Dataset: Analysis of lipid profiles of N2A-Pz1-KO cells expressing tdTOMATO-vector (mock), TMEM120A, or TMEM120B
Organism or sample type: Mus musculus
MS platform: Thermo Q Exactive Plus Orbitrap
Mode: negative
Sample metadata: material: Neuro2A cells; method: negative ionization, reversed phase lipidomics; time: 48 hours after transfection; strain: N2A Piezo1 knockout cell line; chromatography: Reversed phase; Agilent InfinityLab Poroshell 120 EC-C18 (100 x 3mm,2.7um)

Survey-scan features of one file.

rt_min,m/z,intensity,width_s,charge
12.17,530.277,2.1e5,7,-
12.17,934.299,2.1e5,10,-
12.17,201.026,2.0e5,29,-
12.19,780.542,6.0e5,7,1
12.19,795.506,2.3e5,11,-
12.20,423.259,6.7e5,12,-
12.20,368.242,6.1e5,16,-
12.20,977.779,5.4e5,12,1
12.20,421.299,4.7e5,15,-
12.20,394.271,3.6e5,10,-
12.20,793.505,3.5e5,20,-
12.20,673.529,3.5e5,12,-
12.20,477.027,2.7e5,28,-
12.20,734.499,2.6e5,13,-
12.21,329.270,6.6e5,11,-
12.21,909.538,6.5e5,13,-
12.21,565.520,5.5e5,13,1
12.21,459.292,5.5e5,7,-
12.21,283.244,4.6e5,12,-
12.21,827.507,3.2e5,18,-
12.21,423.226,3.1e5,15,-
12.21,430.340,3.0e5,11,-
12.21,593.122,2.0e5,8,-
12.21,769.505,1.9e5,12,-
12.23,351.252,6.4e5,12,-
12.23,283.212,6.3e5,9,-
12.23,286.271,5.3e5,11,-
12.23,833.293,4.8e5,32,-
12.23,445.353,3.3e5,12,-
12.23,219.030,3.3e5,11,-
12.23,441.254,2.2e5,6,-
12.23,223.028,2.2e5,6,-
12.23,831.505,2.0e5,13,-
12.24,461.288,5.1e5,8,-
12.24,405.301,4.0e5,13,-
12.24,260.045,2.7e5,8,-
12.24,346.281,2.4e5,11,-
12.26,403.304,4.4e5,17,-
12.26,284.113,4.2e5,7,-
12.26,387.296,4.1e5,17,-
12.26,482.254,3.0e5,17,-
12.27,263.034,6.7e5,12,-
12.27,341.223,4.8e5,16,-
12.27,460.291,4.6e5,6,-
12.27,458.296,4.5e5,11,-
12.27,693.473,4.1e5,10,-
12.27,450.245,4.0e5,11,-
12.28,261.042,5.8e5,12,-
12.28,361.277,4.1e5,15,-
12.28,387.329,3.5e5,8,-
12.28,348.281,3.3e5,12,-
12.28,266.151,2.5e5,7,-
12.28,383.317,2.2e5,16,-
12.28,283.568,2.0e5,12,-
12.28,415.288,2.0e5,4,-
12.30,882.525,6.0e5,16,-
12.30,754.530,5.7e5,12,-
12.30,312.172,3.5e5,7,-
12.30,284.421,3.4e5,5,-
12.30,901.524,3.4e5,12,-
12.30,1056.540,3.1e5,16,-
12.30,1152.711,2.3e5,8,-
12.30,437.275,2.2e5,17,-
12.30,284.253,2.2e5,7,-
12.31,570.546,5.2e5,9,-
12.31,221.023,3.9e5,8,-
12.31,343.220,2.1e5,17,-
12.32,431.336,6.5e5,13,-
12.32,915.602,2.8e5,10,-
12.32,806.557,2.6e5,7,-
12.32,402.308,2.4e5,16,-
12.32,835.308,1.9e5,7,-
12.32,381.258,1.3e5,7,-
12.34,795.521,3.7e5,12,-
12.34,754.467,2.8e5,12,-
12.34,257.239,2.1e5,7,-
12.34,234.026,1.4e5,8,-
12.35,509.286,3.6e5,11,-
12.35,835.263,2.2e5,28,-
12.35,1139.774,1.4e5,4,-
12.35,802.495,1.2e5,8,-
12.37,309.270,3.6e5,5,-
12.37,697.538,3.5e5,8,-
12.37,611.277,2.4e5,13,-
12.38,915.524,5.9e5,13,1
12.38,932.283,4.3e5,37,-
12.38,359.295,3.0e5,13,-
12.38,619.567,2.5e5,8,-
12.38,369.301,2.2e5,9,-
12.38,482.756,1.8e5,5,-
12.38,453.298,1.7e5,6,-
12.38,360.299,1.2e5,8,-
12.38,779.542,1.2e5,5,-
12.38,387.273,1.1e5,7,-
12.38,229.969,9.9e4,10,-
12.39,721.504,5.1e5,15,1
12.39,933.537,3.9e5,26,-
12.39,429.320,1.8e5,12,-
12.39,338.239,1.4e5,20,-
12.39,445.334,1.4e5,6,-
